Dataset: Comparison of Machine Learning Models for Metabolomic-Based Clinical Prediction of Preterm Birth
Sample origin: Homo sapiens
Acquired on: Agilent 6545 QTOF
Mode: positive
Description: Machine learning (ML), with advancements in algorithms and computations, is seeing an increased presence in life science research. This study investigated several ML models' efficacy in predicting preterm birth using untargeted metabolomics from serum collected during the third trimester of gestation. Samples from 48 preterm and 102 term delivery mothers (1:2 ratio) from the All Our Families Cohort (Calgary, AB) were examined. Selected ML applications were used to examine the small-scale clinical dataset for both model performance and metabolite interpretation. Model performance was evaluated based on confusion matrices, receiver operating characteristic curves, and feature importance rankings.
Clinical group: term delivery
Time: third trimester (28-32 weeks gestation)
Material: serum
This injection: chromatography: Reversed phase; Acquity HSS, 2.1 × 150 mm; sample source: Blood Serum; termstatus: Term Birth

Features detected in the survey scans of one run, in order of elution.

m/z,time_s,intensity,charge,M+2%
58.997,45,6.9e2,-,-
102.022,45,9.9e2,-,-
121.994,45,6.2e2,-,-
68.982,45,5.5e2,-,-
77.008,45,1.9e3,-,-
101.025,45,1.2e3,-,-
87.993,45,8.4e2,-,-
157.083,45,7.6e2,-,-
74.032,45,5.3e2,-,-
73.532,46,2.0e3,-,-
88.990,46,8.3e2,-,-
110.008,46,5.8e2,-,-
295.149,46,1.3e3,-,-
133.097,46,8.1e2,-,-
291.155,46,7.0e2,-,-
116.070,46,6.9e2,-,-
169.094,47,1.1e3,-,-
156.077,47,1.0e3,-,-
331.146,47,8.0e2,-,-
310.186,47,7.2e2,-,-
204.956,47,5.9e2,-,-
288.921,47,8.2e2,-,-
220.935,47,7.5e2,-,-
272.944,47,7.3e2,-,-
189.160,48,1.4e3,-,-
170.092,48,1.4e3,-,-
287.070,48,5.4e2,-,-
327.051,49,1.6e3,-,-
259.064,49,8.0e2,-,-
177.061,49,6.6e2,-,-
212.040,49,5.8e2,-,-
668.868,49,1.3e3,-,-
353.129,49,7.0e2,-,-
872.828,49,6.1e2,-,-
200.041,49,5.4e2,-,-
242.925,50,3.6e3,-,-
906.823,50,3.4e3,1,-
974.810,50,2.0e3,-,-
736.855,50,1.2e3,-,-
446.886,50,9.2e2,-,-
378.898,50,8.1e2,-,-
804.842,50,7.1e2,-,-
600.880,50,7.0e2,-,-
454.202,50,8.8e2,-,-
310.912,50,5.5e2,-,-
221.018,50,2.8e3,-,-
552.040,50,6.6e2,-,-
605.181,51,4.1e3,1,-
420.884,51,3.4e3,-,-
352.896,51,2.8e3,-,-
488.871,51,2.0e3,-,-
556.858,51,1.7e3,-,-
354.893,51,7.6e2,-,-
410.855,51,1.3e3,-,-
284.909,51,8.9e2,-,-
232.896,51,8.3e2,-,-
412.852,51,8.1e2,-,-
553.168,51,5.7e2,-,-
344.864,51,5.4e2,-,-
484.053,51,2.0e3,-,-
342.868,51,6.8e2,-,-
364.052,52,6.6e2,-,-
400.826,52,6.1e2,-,-
274.880,52,5.4e2,-,-
208.890,52,1.1e3,-,-
206.894,52,1.7e3,-,-
406.037,52,5.2e2,-,-
264.852,53,5.5e2,-,-
266.849,53,5.8e2,-,-
152.022,54,1.1e3,-,-
249.107,54,9.9e2,-,-
60.080,54,5.4e2,-,-
383.115,54,1.6e3,-,-
219.027,54,9.0e2,-,-
129.102,54,1.9e3,-,-
96.922,54,7.7e2,-,-
488.654,54,5.2e2,-,-
256.821,55,2.8e3,-,-
432.692,55,8.7e2,-,-
316.775,55,7.2e2,-,-
156.042,55,7.2e2,-,-
374.734,55,1.0e3,-,-
430.695,55,9.4e2,-,-
370.740,55,7.2e2,-,-
490.651,55,5.2e2,-,-
80.947,55,3.5e3,-,-
198.862,55,1.5e3,-,-
154.059,55,9.6e2,-,-
312.781,55,8.1e2,-,-
254.824,56,2.2e3,-,-
196.865,56,1.7e3,-,-
314.778,56,1.4e3,-,-
258.818,56,1.2e3,-,-
372.737,56,1.2e3,-,-
82.944,56,1.0e3,-,-
318.969,56,8.2e2,-,-
230.953,56,5.3e2,-,-
219.170,56,1.3e3,-,-
182.058,56,1.2e3,-,-
257.160,56,5.9e2,-,-
